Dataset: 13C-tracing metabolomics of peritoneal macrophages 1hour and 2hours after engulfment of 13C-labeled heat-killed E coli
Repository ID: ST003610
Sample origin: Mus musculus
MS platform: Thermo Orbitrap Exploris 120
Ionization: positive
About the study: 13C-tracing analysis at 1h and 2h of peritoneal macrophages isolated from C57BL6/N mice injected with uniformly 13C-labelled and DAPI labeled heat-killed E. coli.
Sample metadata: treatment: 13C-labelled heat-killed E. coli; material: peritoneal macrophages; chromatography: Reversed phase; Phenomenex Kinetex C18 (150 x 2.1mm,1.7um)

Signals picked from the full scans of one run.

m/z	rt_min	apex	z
357.250	0.59	8.2e4	-
320.869	0.59	6.9e4	-
192.910	0.59	6.8e4	-
232.897	0.59	4.6e4	-
283.070	0.60	8.1e5	-
122.081	0.60	7.3e5	-
207.972	0.60	3.9e5	-
299.044	0.60	3.6e5	-
351.057	0.60	3.5e5	-
215.064	0.60	1.1e5	-
128.076	0.60	7.2e4	-
179.128	0.60	5.7e4	-
185.990	0.60	5.9e5	-
133.061	0.60	5.9e5	-
277.062	0.60	5.0e5	-
234.108	0.60	4.1e5	-
305.001	0.60	3.6e5	-
193.082	0.60	3.4e5	-
191.040	0.60	2.4e5	-
237.972	0.60	2.4e5	-
76.039	0.60	1.8e5	-
201.964	0.60	1.8e5	-
179.982	0.60	1.8e5	-
163.071	0.60	1.8e5	-
320.975	0.60	1.6e5	-
177.025	0.60	1.5e5	-
120.966	0.60	1.4e5	-
220.093	0.60	1.2e5	-
253.947	0.60	1.1e5	-
260.172	0.60	1.1e5	-
199.991	0.60	1.0e5	-
207.014	0.60	9.2e4	-
283.019	0.61	7.9e5	1
90.055	0.61	6.9e5	-
222.029	0.61	2.7e5	-
289.023	0.61	2.5e5	-
217.082	0.61	2.4e5	-
155.043	0.61	2.3e5	-
105.111	0.61	2.1e5	-
204.098	0.61	1.7e5	-
298.993	0.61	1.6e5	-
121.012	0.61	1.3e5	-
132.520	0.61	1.1e5	-
275.135	0.61	1.1e5	-
221.077	0.61	1.1e5	-
238.045	0.61	1.1e5	-
256.090	0.61	9.2e4	-
408.084	0.61	9.0e4	-
193.983	0.61	7.9e4	-
386.102	0.61	6.5e4	-
151.048	0.61	6.1e4	-
451.997	0.61	5.1e4	-
420.015	0.61	8.0e5	-
203.150	0.61	5.8e5	-
169.058	0.61	5.8e5	-
523.048	0.61	3.9e5	-
207.097	0.61	3.7e5	-
414.038	0.61	2.4e5	-
435.989	0.61	2.3e5	-
331.070	0.61	2.0e5	-
457.971	0.61	2.0e5	-
463.979	0.61	1.9e5	-
185.032	0.61	1.8e5	-
185.077	0.61	1.8e5	-
220.968	0.61	1.8e5	-
131.501	0.61	1.5e5	-
124.531	0.61	1.4e5	-
408.034	0.61	1.4e5	-
123.515	0.61	1.4e5	-
430.016	0.61	1.4e5	-
353.052	0.61	1.3e5	-
267.041	0.61	1.3e5	-
436.020	0.61	1.2e5	-
112.007	0.61	1.1e5	-
176.103	0.61	1.1e5	-
511.117	0.61	1.1e5	-
325.005	0.61	1.0e5	-
216.063	0.61	9.4e4	-
204.995	0.61	9.4e4	-
165.976	0.61	9.3e4	-
156.027	0.61	8.8e4	-
222.968	0.61	8.6e4	-
140.506	0.61	6.3e4	-
340.979	0.61	6.3e4	-
214.954	0.61	6.1e4	-
149.003	0.61	5.9e4	-
223.006	0.61	5.2e4	-
152.032	0.61	4.9e4	-
165.974	0.61	4.8e4	-
196.944	0.61	4.6e4	-
445.990	0.61	4.3e4	-
517.070	0.61	4.2e4	-
338.037	0.61	4.0e4	-
261.971	0.61	3.7e4	-
258.110	0.62	8.6e5	1
295.001	0.62	7.6e5	-
316.982	0.62	7.6e5	-
332.956	0.62	5.2e5	-
441.997	0.62	4.2e5	-
142.948	0.62	4.1e5	-
392.978	0.62	3.3e5	-
273.019	0.62	3.1e5	-
110.027	0.62	2.7e5	-
102.055	0.62	2.4e5	-
201.934	0.62	2.3e5	-
253.008	0.62	2.1e5	-
88.039	0.62	2.0e5	-
414.959	0.62	1.8e5	-
310.974	0.62	1.6e5	-
436.941	0.62	1.5e5	-
317.039	0.62	1.4e5	-
248.124	0.62	1.4e5	-
479.953	0.62	1.3e5	-
374.941	0.62	1.1e5	-
192.987	0.62	1.1e5	-
452.915	0.62	1.0e5	-
187.958	0.62	1.0e5	-
214.051	0.62	9.6e4	-
163.110	0.62	9.5e4	-
229.080	0.62	9.1e4	-
390.915	0.62	9.1e4	-
318.978	0.62	8.9e4	-
348.930	0.62	8.7e4	-
253.032	0.62	8.6e4	-
187.956	0.62	8.1e4	-
159.076	0.62	7.5e4	-
296.996	0.62	7.3e4	-
408.951	0.62	6.7e4	-
427.096	0.62	6.5e4	-
354.995	0.62	6.4e4	-
262.103	0.62	6.3e4	-
430.933	0.62	5.2e4	-
376.938	0.62	5.2e4	-
362.961	0.62	5.0e4	-
255.937	0.62	4.9e4	-
127.020	0.62	4.8e4	-
267.963	0.62	4.5e4	-
274.990	0.62	4.0e4	-
192.024	0.62	4.8e5	-
289.945	0.62	4.8e5	-
193.155	0.62	3.6e5	-
177.087	0.62	3.3e5	-
235.092	0.62	3.1e5	-
227.944	0.62	3.1e5	-
305.919	0.62	3.1e5	-
178.009	0.62	2.8e5	-
243.918	0.62	2.0e5	-
285.903	0.62	1.6e5	-
207.998	0.62	1.5e5	-
205.068	0.62	1.5e5	-
339.021	0.62	1.2e5	-
214.006	0.62	1.1e5	-
229.942	0.62	1.1e5	-
257.074	0.62	1.1e5	-
287.900	0.62	1.1e5	-
114.066	0.62	1.1e5	-
301.877	0.62	1.0e5	-
245.916	0.62	9.7e4	-
80.050	0.62	9.5e4	-
347.903	0.62	9.5e4	-
311.983	0.62	8.9e4	-
303.874	0.62	8.3e4	-
255.098	0.62	8.0e4	-
199.069	0.62	7.5e4	-
225.016	0.62	7.1e4	-
108.012	0.62	7.0e4	-
425.878	0.62	6.9e4	-
187.071	0.62	6.8e4	-
76.076	0.62	6.7e4	-
259.892	0.62	6.2e4	-
229.980	0.62	6.0e4	-
321.893	0.62	5.9e4	-
361.833	0.62	5.5e4	-
361.003	0.62	5.5e4	-
359.836	0.62	5.4e4	-
297.968	0.62	5.4e4	-
363.877	0.62	5.3e4	-
210.998	0.62	4.9e4	-
387.922	0.62	4.3e4	-
214.969	0.62	4.3e4	-
343.862	0.62	4.3e4	-
348.090	0.62	6.3e5	1
164.930	0.62	5.1e5	-
326.108	0.62	4.6e5	1
203.053	0.62	4.4e5	-
279.191	0.62	4.2e5	-
257.147	0.62	3.7e5	-
180.904	0.62	3.4e5	-
80.948	0.62	2.5e5	-
158.922	0.62	2.4e5	-
96.922	0.62	2.3e5	-
290.087	0.62	1.9e5	-
262.907	0.62	1.6e5	-
370.072	0.62	1.3e5	-
82.945	0.62	1.1e5	-
112.896	0.62	1.1e5	-
101.096	0.62	1.0e5	-
243.026	0.62	9.5e4	-
221.113	0.62	9.3e4	-
278.881	0.62	9.2e4	-
222.889	0.62	8.9e4	-
203.103	0.62	8.1e4	-
196.878	0.62	7.4e4	-
238.863	0.62	7.2e4	-
219.047	0.62	6.9e4	-
138.907	0.62	6.2e4	-
323.011	0.62	6.1e4	-
174.896	0.62	5.8e4	-
263.074	0.62	5.6e4	-
495.087	0.62	4.1e4	-
83.086	0.62	4.1e4	-
224.886	0.62	3.7e4	-
235.165	0.63	8.4e5	1
218.114	0.63	2.0e5	-
74.060	0.63	1.9e5	-
154.059	0.63	1.1e5	-
276.119	0.63	1.1e5	-
133.074	0.63	1.0e5	-
409.903	0.63	7.2e4	-
212.043	0.63	6.2e4	-
240.096	0.63	5.0e4	-
546.203	0.63	4.4e4	-
335.064	0.63	4.3e4	-
195.102	0.63	3.6e4	-
219.098	0.63	2.7e5	-
191.103	0.63	2.2e5	-
161.092	0.63	2.2e5	-
87.081	0.63	2.0e5	-
255.145	0.63	1.2e5	-
205.082	0.63	7.5e4	-
138.055	0.63	7.0e4	-
115.076	0.63	6.3e4	-
365.105	0.63	6.3e4	-
102.092	0.63	5.7e4	-
82.065	0.63	4.6e4	-
269.284	0.63	4.6e4	-
119.086	0.64	2.2e5	-
332.562	0.64	1.1e5	-
332.095	0.64	1.1e5	-
134.118	0.64	9.9e4	-
310.113	0.64	9.1e4	-
263.087	0.64	8.6e4	-
210.933	0.64	7.2e4	-
406.132	0.64	7.0e4	-
127.039	0.64	5.1e4	-
384.150	0.64	4.8e4	-
274.092	0.64	4.0e4	-
325.043	0.64	8.0e5	1
347.025	0.64	5.7e5	1
246.181	0.64	1.7e5	-
369.007	0.64	1.3e5	-
472.040	0.64	1.1e5	-
208.982	0.64	1.1e5	-
277.103	0.64	9.2e4	-
201.087	0.64	6.7e4	-
389.973	0.64	6.1e4	-
130.602	0.65	5.1e5	-
370.052	0.65	4.5e5	-
244.093	0.65	4.2e5	-
112.051	0.65	2.9e5	-
346.041	0.65	2.1e5	-
367.991	0.65	2.0e5	-
135.084	0.65	1.5e5	-
362.999	0.65	1.0e5	-
232.129	0.65	9.3e4	-
450.058	0.65	7.3e4	-
131.104	0.65	6.6e4	-
217.118	0.65	5.4e4	-
362.015	0.65	4.8e4	-
383.965	0.65	4.7e4	-
465.968	0.65	4.2e4	-
493.006	0.65	4.0e4	-
154.967	0.65	3.9e4	-
386.047	0.65	4.6e5	-
144.102	0.65	4.1e5	1
263.016	0.65	3.4e5	-
560.079	0.65	2.9e5	1
268.052	0.65	2.8e5	-
338.182	0.65	2.6e5	1
274.187	0.65	2.2e5	-
134.027	0.65	2.0e5	-
186.106	0.65	1.7e5	-
169.595	0.65	1.4e5	-
176.128	0.65	1.3e5	-
238.928	0.65	1.1e5	-
582.061	0.65	8.8e4	-
134.081	0.65	8.0e4	-
402.021	0.65	7.6e4	-
449.074	0.65	6.4e4	-
331.054	0.65	6.2e4	-
371.036	0.66	8.0e5	-
187.108	0.66	4.1e5	-
205.118	0.66	3.5e5	-
144.605	0.66	3.5e5	-
387.010	0.66	1.8e5	-
271.153	0.66	1.5e5	-
104.071	0.66	1.5e5	-
496.051	0.66	1.5e5	-
147.594	0.66	7.8e5	-
405.209	0.66	6.5e5	-
246.145	0.66	4.4e5	-
177.039	0.66	4.4e5	-
307.083	0.66	3.6e5	-
442.185	0.66	1.5e5	-
188.107	0.66	1.3e5	-
141.018	0.66	1.3e5	-
162.076	0.66	1.3e5	-
433.106	0.66	9.5e4	-
359.672	0.66	9.1e4	-
173.092	0.66	6.1e4	-
175.108	0.66	8.1e5	-
269.088	0.66	7.3e5	-
288.203	0.66	6.7e5	1
189.123	0.66	6.7e5	-
291.070	0.66	6.5e5	1
770.734	0.66	6.4e5	-
169.036	0.66	6.4e5	-
346.047	0.66	5.8e5	-
153.041	0.66	5.6e5	-
269.161	0.66	5.4e5	-
165.055	0.66	5.4e5	-
241.155	0.66	4.4e5	-
72.081	0.66	4.2e5	-
194.118	0.66	4.1e5	-
771.068	0.66	4.0e5	-
133.032	0.66	3.9e5	-
269.113	0.66	3.4e5	-
247.129	0.66	3.3e5	-
294.181	0.66	3.1e5	-
260.160	0.66	3.0e5	-
233.150	0.66	2.9e5	-
260.197	0.66	2.9e5	-
261.144	0.66	2.9e5	-
327.059	0.66	2.7e5	-
322.187	0.66	2.6e5	-
229.155	0.66	2.4e5	-
309.089	0.66	2.4e5	-
146.027	0.66	2.4e5	-
179.048	0.66	2.3e5	-
310.139	0.66	2.3e5	-
179.128	0.66	2.2e5	-
268.104	0.66	2.2e5	-
352.055	0.66	2.2e5	-
233.113	0.66	2.1e5	-
262.165	0.66	1.6e5	-
310.176	0.66	1.5e5	-
136.076	0.66	1.5e5	-
296.124	0.66	1.4e5	-
163.054	0.66	1.3e5	-
176.055	0.66	1.2e5	-
104.053	0.66	1.2e5	-
244.165	0.66	1.0e5	-
251.069	0.66	9.2e4	-
158.118	0.66	8.9e4	-
88.112	0.66	8.1e4	-
477.070	0.66	8.0e4	-
284.099	0.66	7.5e4	-
450.032	0.66	6.9e4	-
198.037	0.66	6.8e4	-
319.140	0.66	6.1e4	-
322.106	0.66	6.0e4	-
368.029	0.66	5.9e4	-
307.585	0.66	5.9e4	-
221.003	0.66	5.3e4	-
159.113	0.66	5.3e4	-
307.044	0.67	5.8e5	1
218.139	0.67	5.3e5	-
261.058	0.67	4.4e5	-
159.028	0.67	3.2e5	-
253.118	0.67	2.2e5	-
175.002	0.67	2.0e5	-
203.139	0.67	1.5e5	-
207.080	0.67	9.2e4	-
215.016	0.67	8.7e4	-
294.861	0.67	6.4e4	-
294.145	0.67	5.1e4	-
369.352	0.67	4.9e4	-
101.060	0.67	4.7e4	-
113.060	0.67	4.5e4	-
140.011	0.67	3.8e4	-
99.512	0.67	7.2e5	-
111.020	0.67	6.0e5	-
277.032	0.67	1.2e5	-
224.948	0.67	1.1e5	-
271.075	0.67	9.4e4	-
227.201	0.68	4.7e4	-
215.139	0.68	5.5e4	-
132.501	0.68	4.1e4	-
123.515	0.68	3.9e4	-
153.139	0.69	1.4e5	-
236.957	0.69	8.3e4	-
132.520	0.69	4.3e4	-
141.506	0.69	3.9e4	-
222.968	0.69	4.3e4	-
138.122	0.69	4.1e4	-
116.071	0.70	6.5e5	-
279.093	0.70	2.3e5	-
471.024	0.70	6.6e4	-
192.138	0.70	4.3e4	-
149.940	0.70	4.0e4	-
